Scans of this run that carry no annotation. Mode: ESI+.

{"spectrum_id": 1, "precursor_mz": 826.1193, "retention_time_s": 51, "m_z": [146.0605, 188.0710, 189.0743, 203.0520, 205.0957, 540.0074, 622.0293, 623.0332, 624.0280], "y": [0.02, 0.22, 0.04, 0.02, 0.14, 0.01, 1.00, 0.13, 0.03]}

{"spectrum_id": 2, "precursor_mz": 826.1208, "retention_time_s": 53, "m_z": [188.0702, 189.0717, 203.0518, 203.1368, 205.0967, 540.0049, 622.0272, 623.0320, 624.0342], "y": [0.26, 0.04, 0.04, 0.01, 0.13, 0.03, 1.00, 0.22, 0.03]}

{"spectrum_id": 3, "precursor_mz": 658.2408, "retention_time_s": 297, "m_z": [177.0310, 308.0914, 485.2090, 531.2143, 532.2149, 592.2646, 614.2510, 615.2500, 636.2584, 658.2371], "y": [0.14, 0.22, 0.30, 0.30, 0.15, 0.12, 0.51, 0.23, 0.13, 1.00]}

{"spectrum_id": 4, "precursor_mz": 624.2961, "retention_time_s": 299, "m_z": [177.0325, 179.0487, 308.0899, 393.9719, 415.9720, 475.9923, 477.9894, 540.0053, 558.0170, 622.0289], "y": [0.05, 0.02, 0.02, 0.02, 0.02, 0.03, 0.05, 0.10, 0.04, 1.00]}

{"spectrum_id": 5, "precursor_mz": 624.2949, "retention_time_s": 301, "m_z": [393.9697, 413.9783, 415.9723, 455.9861, 475.9919, 477.9883, 540.0060, 541.0089, 558.0167, 622.0289], "y": [0.02, 0.02, 0.01, 0.02, 0.02, 0.04, 0.11, 0.01, 0.04, 1.00]}

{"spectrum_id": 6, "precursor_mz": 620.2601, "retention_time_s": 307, "m_z": [331.9534, 393.9718, 413.9781, 415.9735, 455.9889, 475.9936, 477.9884, 540.0056, 541.0056, 558.0170], "y": [0.10, 0.18, 0.10, 0.14, 0.16, 0.18, 0.32, 1.00, 0.09, 0.32]}

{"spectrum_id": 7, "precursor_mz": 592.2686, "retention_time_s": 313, "m_z": [130.0479, 162.0219, 177.0325, 179.0482, 231.0438, 285.1849, 286.1886, 306.0755, 308.0920, 317.1579], "y": [0.15, 0.28, 1.00, 0.61, 0.17, 0.71, 0.18, 0.13, 0.41, 0.21]}

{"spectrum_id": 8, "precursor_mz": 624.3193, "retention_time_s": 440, "m_z": [283.0186, 341.3041, 393.9709, 415.9708, 443.2509, 455.9847, 477.9870, 540.0042, 558.0156, 622.0290], "y": [0.05, 0.04, 0.02, 0.02, 0.02, 0.02, 0.04, 0.11, 0.04, 1.00]}

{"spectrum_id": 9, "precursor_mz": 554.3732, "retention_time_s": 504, "m_z": [340.3202, 554.3709], "y": [0.04, 1.00]}

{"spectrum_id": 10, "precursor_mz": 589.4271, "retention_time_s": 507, "m_z": [134.9999, 587.5491, 589.4272], "y": [0.03, 0.37, 1.00]}

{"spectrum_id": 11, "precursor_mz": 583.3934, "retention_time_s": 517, "m_z": [583.3922], "y": [1.00]}

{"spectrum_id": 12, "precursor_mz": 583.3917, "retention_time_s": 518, "m_z": [558.0132, 583.3922], "y": [0.05, 1.00]}

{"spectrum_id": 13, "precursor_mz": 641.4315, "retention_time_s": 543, "m_z": [641.4356], "y": [1.00]}

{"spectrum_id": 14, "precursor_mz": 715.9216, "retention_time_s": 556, "m_z": [126.0538, 138.0539, 144.0648, 184.0731, 186.0764, 204.0858, 264.2672, 265.2689, 520.5080, 521.5128], "y": [0.26, 0.34, 0.51, 1.00, 0.39, 0.68, 0.85, 0.19, 0.35, 0.19]}

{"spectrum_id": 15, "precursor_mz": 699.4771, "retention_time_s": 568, "m_z": [226.9491, 699.4757], "y": [0.04, 1.00]}

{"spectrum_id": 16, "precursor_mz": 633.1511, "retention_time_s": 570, "m_z": [329.2447, 633.1475], "y": [0.04, 1.00]}

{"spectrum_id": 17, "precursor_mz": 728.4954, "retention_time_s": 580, "m_z": [184.0727, 307.2940, 339.2890, 728.4954], "y": [0.18, 0.04, 0.07, 1.00]}

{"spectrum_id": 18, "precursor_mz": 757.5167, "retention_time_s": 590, "m_z": [124.9978, 146.9843, 184.0723, 185.0800, 216.9223, 697.4792, 757.5160], "y": [0.04, 0.03, 1.00, 0.05, 0.03, 0.03, 0.40]}

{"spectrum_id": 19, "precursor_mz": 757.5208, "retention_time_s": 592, "m_z": [86.0968, 146.9820, 184.0723, 185.0776, 226.9523, 697.4783, 757.5156], "y": [0.05, 0.04, 1.00, 0.03, 0.03, 0.03, 0.50]}

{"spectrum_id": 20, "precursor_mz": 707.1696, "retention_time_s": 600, "m_z": [336.9288, 707.1688], "y": [0.01, 1.00]}

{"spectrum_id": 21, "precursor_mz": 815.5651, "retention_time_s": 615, "m_z": [184.0724, 185.0759, 207.9975, 759.5254, 812.6164, 813.5396, 815.5579], "y": [1.00, 0.05, 0.19, 0.09, 0.05, 0.04, 0.48]}

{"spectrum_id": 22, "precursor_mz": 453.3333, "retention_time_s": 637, "m_z": [184.8888, 187.0368, 188.0406, 216.9141, 453.3336], "y": [0.11, 1.00, 0.15, 0.05, 0.22]}

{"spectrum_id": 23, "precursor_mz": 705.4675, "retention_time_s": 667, "m_z": [90.9743, 158.9624, 200.9503, 216.9214, 226.9524, 637.4807, 638.4865, 639.4883], "y": [0.08, 0.05, 0.08, 0.06, 0.06, 1.00, 0.49, 0.13]}

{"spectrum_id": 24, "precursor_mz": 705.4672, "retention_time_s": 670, "m_z": [200.9494, 216.9221, 226.9505, 637.4805, 638.4839, 639.4898], "y": [0.04, 0.02, 0.05, 1.00, 0.42, 0.10]}

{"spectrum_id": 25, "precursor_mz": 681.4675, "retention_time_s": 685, "m_z": [226.9516, 613.4808, 614.4887, 615.4860, 657.7681], "y": [0.07, 1.00, 0.41, 0.10, 0.10]}

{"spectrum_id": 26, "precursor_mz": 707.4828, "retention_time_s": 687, "m_z": [216.9262, 317.8787, 639.4976, 640.4996, 641.5031], "y": [0.02, 0.03, 1.00, 0.46, 0.11]}

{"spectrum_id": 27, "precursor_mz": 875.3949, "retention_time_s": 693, "m_z": [639.4979, 640.4998, 641.4944], "y": [1.00, 0.57, 0.12]}

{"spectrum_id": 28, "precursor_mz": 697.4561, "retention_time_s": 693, "m_z": [80.9479, 226.9528, 639.4961, 640.4975, 641.5095], "y": [0.16, 0.05, 1.00, 0.45, 0.11]}

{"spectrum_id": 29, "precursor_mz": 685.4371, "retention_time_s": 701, "m_z": [685.4366], "y": [1.00]}

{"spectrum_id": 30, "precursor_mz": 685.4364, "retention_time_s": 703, "m_z": [685.4365], "y": [1.00]}

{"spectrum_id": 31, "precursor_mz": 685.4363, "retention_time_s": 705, "m_z": [685.4360], "y": [1.00]}

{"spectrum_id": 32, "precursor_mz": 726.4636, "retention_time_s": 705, "m_z": [685.4361, 686.4393, 687.4431, 688.4428], "y": [1.00, 0.48, 0.11, 0.01]}

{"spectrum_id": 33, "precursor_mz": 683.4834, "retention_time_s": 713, "m_z": [226.9504, 615.4966, 616.4989, 617.5052, 618.5094], "y": [0.02, 1.00, 0.41, 0.12, 0.02]}

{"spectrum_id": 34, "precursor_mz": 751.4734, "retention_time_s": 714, "m_z": [90.9778, 216.9235, 615.4963, 615.5716, 616.4962, 617.5040], "y": [0.03, 0.03, 1.00, 0.02, 0.39, 0.12]}

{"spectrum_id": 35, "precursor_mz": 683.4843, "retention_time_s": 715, "m_z": [90.9766, 325.2056, 615.4955, 616.4996, 617.5049, 618.5019], "y": [0.02, 0.01, 1.00, 0.44, 0.09, 0.02]}

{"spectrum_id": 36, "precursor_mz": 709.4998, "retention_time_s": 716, "m_z": [90.9756, 325.2105, 327.2210, 641.5112, 642.4214, 642.5161, 643.5196, 705.8005, 706.1373, 706.4741], "y": [0.02, 0.01, 0.02, 1.00, 0.01, 0.45, 0.12, 0.02, 0.03, 0.03]}

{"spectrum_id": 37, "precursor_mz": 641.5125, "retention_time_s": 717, "m_z": [283.2577, 641.5108], "y": [0.03, 1.00]}

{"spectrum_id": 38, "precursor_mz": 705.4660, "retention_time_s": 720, "m_z": [641.5124, 642.5182, 690.1247, 705.4659], "y": [1.00, 0.24, 0.05, 0.26]}

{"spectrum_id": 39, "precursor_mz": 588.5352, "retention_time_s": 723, "m_z": [587.5508, 588.5350], "y": [0.23, 1.00]}

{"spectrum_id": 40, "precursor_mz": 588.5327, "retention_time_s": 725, "m_z": [194.7707, 588.5347], "y": [0.03, 1.00]}

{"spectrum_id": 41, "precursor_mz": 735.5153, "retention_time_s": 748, "m_z": [158.9650, 226.9521, 317.8769, 324.8919, 362.9237, 667.5300, 668.5328, 669.5312], "y": [0.12, 0.21, 0.06, 0.05, 0.06, 1.00, 0.48, 0.09]}

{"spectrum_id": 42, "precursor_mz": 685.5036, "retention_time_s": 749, "m_z": [158.9662, 226.9517, 368.9606, 617.5109, 618.5137, 619.5194], "y": [0.04, 0.04, 0.04, 1.00, 0.23, 0.05]}

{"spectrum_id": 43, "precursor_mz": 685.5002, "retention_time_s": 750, "m_z": [90.9772, 301.2118, 617.5130, 618.5164, 619.5219, 620.5212], "y": [0.06, 0.02, 1.00, 0.30, 0.10, 0.02]}

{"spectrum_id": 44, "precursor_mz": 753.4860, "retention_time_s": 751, "m_z": [90.9773, 617.5116, 618.5162, 619.5200], "y": [0.04, 1.00, 0.46, 0.11]}

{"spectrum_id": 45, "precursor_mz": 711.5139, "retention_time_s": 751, "m_z": [90.9772, 643.5273, 644.5280, 645.5320], "y": [0.04, 1.00, 0.40, 0.11]}

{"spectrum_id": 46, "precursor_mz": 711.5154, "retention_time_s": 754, "m_z": [90.9762, 200.9518, 226.9518, 327.2293, 643.4494, 643.5281, 644.5301, 645.5347], "y": [0.05, 0.02, 0.01, 0.03, 0.02, 1.00, 0.47, 0.11]}

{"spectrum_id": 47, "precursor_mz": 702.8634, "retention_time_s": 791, "m_z": [90.9760, 158.9635, 200.9554, 226.9505, 227.9597, 294.9380, 362.9252, 430.8453, 430.9167], "y": [0.08, 0.21, 0.02, 1.00, 0.03, 0.04, 0.18, 0.02, 0.06]}

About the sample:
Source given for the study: food metagenome
Instrument: maXis
This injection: method: C18 reversed-phase UHPLC, maXis Impact, positive mode; extract: ethanol; material: turkey
Study: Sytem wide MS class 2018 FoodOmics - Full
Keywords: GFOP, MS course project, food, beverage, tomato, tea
